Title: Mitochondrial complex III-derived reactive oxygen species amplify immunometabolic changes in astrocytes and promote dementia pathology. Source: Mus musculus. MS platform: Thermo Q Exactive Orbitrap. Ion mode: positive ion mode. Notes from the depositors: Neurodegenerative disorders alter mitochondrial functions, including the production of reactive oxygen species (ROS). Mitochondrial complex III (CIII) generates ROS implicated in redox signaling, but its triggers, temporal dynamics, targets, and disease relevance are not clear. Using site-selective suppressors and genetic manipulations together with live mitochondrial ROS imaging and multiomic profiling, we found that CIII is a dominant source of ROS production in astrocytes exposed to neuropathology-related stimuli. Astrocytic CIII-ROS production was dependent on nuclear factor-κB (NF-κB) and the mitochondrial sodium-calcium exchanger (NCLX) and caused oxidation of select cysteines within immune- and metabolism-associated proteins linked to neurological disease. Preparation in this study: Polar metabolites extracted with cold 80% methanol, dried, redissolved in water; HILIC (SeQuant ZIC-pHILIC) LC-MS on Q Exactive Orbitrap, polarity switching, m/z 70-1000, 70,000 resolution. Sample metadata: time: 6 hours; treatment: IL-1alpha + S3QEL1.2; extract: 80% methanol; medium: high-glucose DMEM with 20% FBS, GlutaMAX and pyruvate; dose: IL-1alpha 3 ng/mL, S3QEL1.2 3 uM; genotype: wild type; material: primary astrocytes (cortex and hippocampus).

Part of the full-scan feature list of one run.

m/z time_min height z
241.129 9.75 1.1e5 -
264.118 9.75 1.1e5 -
140.068 9.75 1.1e5 -
270.594 9.75 9.9e4 -
468.622 9.75 9.8e4 -
280.580 9.75 8.4e4 -
283.110 9.75 7.6e4 -
332.145 9.75 6.9e4 -
186.034 9.75 6.7e4 -
165.113 9.75 6.4e4 -
270.119 9.75 5.6e4 -
362.083 9.77 3.7e5 -
147.113 9.77 2.5e5 -
130.050 9.77 2.4e5 -
200.996 9.77 2.1e5 -
180.086 9.77 2.0e5 -
378.056 9.77 1.7e5 -
301.016 9.77 1.7e5 -
558.119 9.77 1.6e5 -
476.033 9.77 1.3e5 -
400.050 9.77 1.2e5 -
348.069 9.77 1.1e5 -
137.065 9.77 9.8e4 -
277.083 9.77 9.5e4 -
171.076 9.77 7.8e4 -
445.162 9.77 7.4e4 -
241.560 9.77 6.9e4 -
167.081 9.77 6.9e4 -
71.071 9.77 4.7e4 -
118.065 9.77 3.0e4 -
457.625 9.79 2.9e5 -
446.158 9.79 2.6e5 -
486.220 9.79 2.1e5 -
114.055 9.79 1.8e5 -
378.068 9.79 1.7e5 -
71.072 9.79 1.3e5 -
286.139 9.79 1.3e5 -
98.983 9.79 1.2e5 -
469.197 9.79 9.0e4 -
318.083 9.79 8.9e4 -
194.084 9.79 7.2e4 -
361.087 9.79 6.9e4 -
528.700 9.81 2.5e5 -
568.685 9.81 2.3e5 -
586.676 9.81 2.3e5 2
796.301 9.81 1.9e5 -
231.076 9.81 1.8e5 -
554.171 9.81 1.8e5 -
556.175 9.81 1.7e5 -
72.748 9.81 1.6e5 -
541.186 9.81 1.6e5 -
620.723 9.81 1.5e5 2
573.158 9.81 1.4e5 -
555.676 9.81 1.3e5 -
715.228 9.81 1.2e5 -
597.202 9.81 1.2e5 -
597.170 9.81 1.1e5 -
503.190 9.81 1.1e5 -
534.186 9.81 9.5e4 -
595.152 9.81 4.5e4 -
258.083 9.85 3.1e5 -
408.642 9.85 2.3e5 -
772.314 9.85 1.9e5 -
166.026 9.85 9.2e4 -
657.152 9.85 9.1e4 -
151.096 9.85 8.9e4 -
84.064 9.87 4.2e5 -
261.117 9.87 3.5e5 -
530.190 9.87 3.2e5 2
258.132 9.87 3.1e5 -
656.751 9.87 2.3e5 -
714.726 9.87 2.2e5 -
666.748 9.87 1.8e5 -
458.126 9.87 1.7e5 -
545.181 9.87 1.6e5 -
206.072 9.87 1.4e5 -
725.724 9.87 1.2e5 -
725.242 9.87 1.2e5 -
603.219 9.87 1.0e5 -
115.050 9.87 9.3e4 -
72.747 9.87 5.8e4 -
127.086 9.87 5.3e4 -
802.277 9.87 4.8e4 -
173.092 9.87 4.6e4 -
284.106 9.89 2.8e5 -
555.176 9.89 2.1e5 -
658.741 9.89 1.9e5 -
405.634 9.89 1.3e5 -
100.564 9.89 9.7e4 -
474.166 9.89 9.4e4 -
591.732 9.89 3.8e4 -
334.629 9.91 3.9e5 2
646.281 9.91 3.7e5 -
586.176 9.91 3.6e5 -
136.048 9.91 3.4e5 -
249.155 9.91 3.4e5 -
620.222 9.91 2.1e5 -
408.631 9.91 1.9e5 2
542.231 9.91 1.7e5 -
400.163 9.91 1.7e5 -
191.102 9.91 1.3e5 -
184.181 9.91 1.3e5 -
87.079 9.91 1.1e5 -
351.158 9.91 1.0e5 -
283.116 9.91 9.8e4 -
566.174 9.91 8.9e4 -
132.116 9.91 8.4e4 -
72.055 9.91 5.0e4 -
127.058 9.91 4.6e4 -
112.039 9.91 4.2e4 -
468.667 9.91 4.0e4 -
468.165 9.93 2.1e5 -
340.109 9.93 9.9e4 -
89.060 9.93 7.9e4 -
190.129 9.95 1.7e5 -
120.055 9.95 6.0e4 -
339.607 9.97 1.2e5 -
329.074 9.97 6.7e4 -
248.132 9.97 6.3e4 -
170.032 9.99 1.9e5 -
344.133 9.99 1.1e5 -
400.050 9.99 1.1e5 -
164.067 9.99 7.6e4 -
579.200 9.99 5.9e4 -
270.586 10.01 4.1e5 -
435.148 10.01 3.3e5 1
82.052 10.01 2.0e5 -
648.204 10.01 1.8e5 -
598.216 10.01 1.7e5 -
469.665 10.01 1.6e5 -
467.145 10.01 1.4e5 -
518.195 10.01 1.2e5 -
343.164 10.01 1.1e5 -
486.672 10.01 1.1e5 -
201.071 10.01 1.0e5 -
243.082 10.01 1.0e5 -
138.055 10.01 9.3e4 -
271.585 10.01 8.7e4 -
540.178 10.01 8.7e4 -
137.071 10.01 7.8e4 -
241.129 10.01 7.1e4 -
141.066 10.01 3.8e4 -
135.055 10.03 7.6e4 -
202.082 10.03 7.4e4 -
199.056 10.05 2.0e5 -
143.081 10.05 1.8e5 -
446.158 10.05 1.5e5 -
210.100 10.05 1.4e5 -
330.096 10.05 9.9e4 -
287.146 10.05 9.5e4 -
226.079 10.05 7.7e4 -
681.231 10.05 5.3e4 -
286.139 10.05 4.0e4 -
93.043 10.05 3.8e4 -
214.067 10.06 3.8e5 -
659.250 10.06 3.6e5 -
405.208 10.06 3.5e5 1
156.064 10.06 3.0e5 -
202.056 10.06 2.2e5 -
252.077 10.06 2.1e5 -
330.122 10.06 2.0e5 -
235.079 10.06 1.8e5 -
200.040 10.06 1.2e5 -
271.086 10.06 1.1e5 -
237.196 10.06 1.0e5 -
403.137 10.06 6.2e4 -
110.063 10.06 5.0e4 -
484.114 10.06 4.0e4 -
344.090 10.08 3.6e5 -
217.067 10.08 1.3e5 -
97.076 10.08 1.3e5 -
311.146 10.08 1.0e5 -
164.029 10.08 9.9e4 -
522.107 10.08 8.3e4 -
359.069 10.10 3.1e5 1
261.093 10.10 2.8e5 -
120.071 10.10 2.5e5 -
272.017 10.10 2.3e5 -
166.054 10.10 1.6e5 -
420.074 10.10 1.3e5 -
115.086 10.10 1.3e5 -
331.054 10.10 1.2e5 -
150.058 10.10 1.2e5 -
366.115 10.10 9.9e4 -
308.114 10.10 9.6e4 -
302.119 10.10 9.1e4 -
438.218 10.10 7.6e4 -
281.037 10.10 5.4e4 -
297.104 10.10 4.8e4 -
813.682 10.10 4.0e4 -
108.068 10.10 4.0e4 -
103.058 10.12 3.9e5 -
177.123 10.12 3.8e5 -
164.091 10.12 3.5e5 -
111.055 10.12 3.2e5 -
781.305 10.12 3.1e5 -
170.092 10.12 3.0e5 -
198.097 10.12 2.9e5 -
535.235 10.12 2.8e5 -
424.129 10.12 2.6e5 -
112.087 10.12 2.5e5 -
86.096 10.12 2.1e5 -
111.068 10.12 2.1e5 -
91.052 10.12 2.0e5 -
500.111 10.12 2.0e5 -
120.072 10.12 1.8e5 -
179.092 10.12 1.4e5 -
511.234 10.12 1.3e5 -
146.081 10.12 1.2e5 -
213.071 10.12 1.2e5 -
734.568 10.12 1.2e5 1
127.039 10.12 1.1e5 -
262.128 10.12 1.1e5 -
411.145 10.12 1.0e5 -
393.106 10.12 8.2e4 -
591.199 10.12 5.9e4 -
228.082 10.12 5.0e4 -
196.073 10.12 4.5e4 -
362.155 10.14 4.2e5 1
488.177 10.14 4.1e5 -
218.113 10.14 2.3e5 -
142.948 10.14 1.8e5 -
158.165 10.14 1.6e5 -
264.062 10.14 1.2e5 -
262.077 10.14 1.1e5 -
218.150 10.14 1.1e5 -
179.056 10.14 1.0e5 -
662.220 10.14 8.8e4 -
462.156 10.14 5.4e4 -
119.083 10.14 4.7e4 -
344.143 10.14 4.6e4 -
107.060 10.14 2.8e4 -
138.066 10.16 3.8e5 -
322.098 10.16 2.5e5 1
383.115 10.16 2.2e5 -
367.065 10.16 1.7e5 -
219.026 10.16 1.5e5 -
139.050 10.16 1.5e5 -
291.021 10.16 1.2e5 -
323.011 10.16 1.1e5 -
93.045 10.16 9.3e4 -
160.060 10.16 9.2e4 -
502.161 10.16 8.4e4 -
408.078 10.16 5.2e4 -
134.071 10.16 4.3e4 -
146.165 10.18 3.1e5 -
590.197 10.18 2.5e5 -
156.096 10.18 2.4e5 -
760.584 10.18 2.3e5 1
146.980 10.18 1.5e5 -
389.098 10.18 1.2e5 -
184.108 10.18 9.9e4 -
589.200 10.18 9.3e4 -
788.614 10.18 8.3e4 -
759.214 10.18 8.2e4 -
703.573 10.18 8.1e4 -
609.130 10.18 8.1e4 -
99.055 10.18 8.0e4 -
120.076 10.18 6.1e4 -
165.066 10.18 6.0e4 -
79.021 10.20 4.2e5 -
147.112 10.20 4.2e5 -
90.052 10.20 3.4e5 -
351.068 10.20 1.9e5 -
137.046 10.20 1.2e5 -
478.139 10.20 9.3e4 -
293.084 10.20 6.8e4 -
112.076 10.20 6.7e4 -
166.107 10.20 6.5e4 -
304.087 10.20 5.8e4 -
142.050 10.20 5.7e4 -
251.967 10.20 3.7e4 -
307.025 10.22 2.1e5 -
250.050 10.22 1.9e5 -
218.045 10.22 1.7e5 -
322.106 10.22 1.6e5 -
406.078 10.22 1.3e5 -
579.150 10.22 1.1e5 -
321.015 10.22 1.1e5 -
207.078 10.22 1.1e5 -
179.037 10.22 1.0e5 -
163.071 10.22 1.0e5 -
273.036 10.22 8.6e4 -
281.030 10.22 7.2e4 -
238.067 10.22 6.9e4 -
349.031 10.22 6.9e4 -
389.047 10.22 6.7e4 -
319.061 10.22 6.2e4 -
731.604 10.22 5.7e4 -
369.061 10.22 5.6e4 -
125.107 10.22 5.5e4 -
181.028 10.22 5.5e4 -
245.113 10.22 5.4e4 -
241.016 10.24 3.5e5 -
350.035 10.24 3.1e5 -
406.131 10.24 2.9e5 -
282.042 10.24 2.6e5 -
302.134 10.24 2.3e5 -
312.059 10.24 2.2e5 1
262.998 10.24 2.1e5 -
467.136 10.24 1.9e5 -
338.993 10.24 1.5e5 -
214.049 10.24 1.1e5 -
324.116 10.24 9.6e4 -
298.076 10.24 9.2e4 -
115.095 10.24 8.4e4 -
367.164 10.24 8.1e4 -
523.144 10.24 7.9e4 -
330.139 10.24 6.6e4 -
270.999 10.24 6.3e4 -
236.072 10.24 6.1e4 -
127.086 10.24 5.1e4 -
218.186 10.24 4.8e4 -
309.014 10.24 4.6e4 -
128.070 10.26 3.1e5 -
153.991 10.26 1.8e5 -
320.057 10.26 1.8e5 -
287.065 10.26 1.6e5 -
259.092 10.26 1.5e5 -
367.120 10.26 1.4e5 -
495.075 10.26 8.6e4 -
241.129 10.26 7.4e4 -
204.086 10.26 6.2e4 -
216.066 10.26 6.0e4 -
181.162 10.26 5.8e4 -
160.108 10.26 5.3e4 -
172.152 10.26 5.1e4 -
140.107 10.26 4.7e4 -
163.053 10.26 4.4e4 -
186.076 10.26 4.0e4 -
153.050 10.26 3.5e4 -
306.029 10.26 3.5e4 -
365.105 10.28 3.3e5 1
366.030 10.28 3.0e5 -
475.050 10.28 1.7e5 -
257.023 10.28 1.4e5 -
151.053 10.28 1.2e5 -
111.026 10.28 1.2e5 -
385.003 10.28 9.8e4 -
156.102 10.28 8.3e4 -
376.069 10.28 7.9e4 -
308.217 10.28 6.9e4 -
267.049 10.28 6.9e4 -
366.043 10.28 6.0e4 -
118.090 10.28 5.1e4 -
213.142 10.28 5.0e4 -
131.089 10.28 4.7e4 -
140.070 10.28 4.3e4 -
491.044 10.30 1.2e5 -
404.019 10.30 1.2e5 -
137.071 10.30 7.1e4 -
316.982 10.30 6.6e4 -
229.227 10.30 5.1e4 -
171.095 10.30 5.1e4 -
144.102 10.30 4.7e4 -
127.050 10.30 4.0e4 -
116.143 10.30 3.9e4 -
112.050 10.30 3.5e4 -
141.066 10.30 3.3e4 -
382.038 10.32 3.4e5 -
151.047 10.32 3.2e5 -
230.121 10.32 2.7e5 1
152.031 10.32 2.5e5 -
278.065 10.32 1.8e5 -
469.076 10.32 1.5e5 -
360.056 10.32 1.2e5 -
382.025 10.32 1.2e5 -
189.030 10.32 1.1e5 -
328.054 10.32 1.1e5 -
188.004 10.32 9.0e4 -
403.080 10.32 8.3e4 -
265.085 10.32 8.1e4 -
298.037 10.32 8.1e4 -
111.025 10.32 7.0e4 -
278.124 10.32 6.6e4 -
338.182 10.32 5.7e4 -
151.097 10.32 5.6e4 -
82.048 10.32 5.3e4 -
278.992 10.32 4.9e4 -
185.959 10.32 4.8e4 -
206.102 10.32 4.5e4 -
111.092 10.32 4.3e4 -
248.169 10.32 4.1e4 -
485.070 10.34 3.4e5 -
230.186 10.34 2.9e5 -
190.107 10.34 2.1e5 -
126.016 10.34 1.5e5 -
245.080 10.34 1.1e5 -
757.081 10.34 1.0e5 -
191.040 10.34 8.5e4 -
106.086 10.34 7.9e4 -
165.113 10.34 7.8e4 -
237.037 10.34 6.6e4 -
162.112 10.34 5.9e4 -
167.081 10.34 5.7e4 -
155.010 10.34 5.5e4 -
225.123 10.34 5.4e4 -
113.071 10.34 5.2e4 -
392.287 10.34 5.1e4 -
320.074 10.34 4.4e4 -
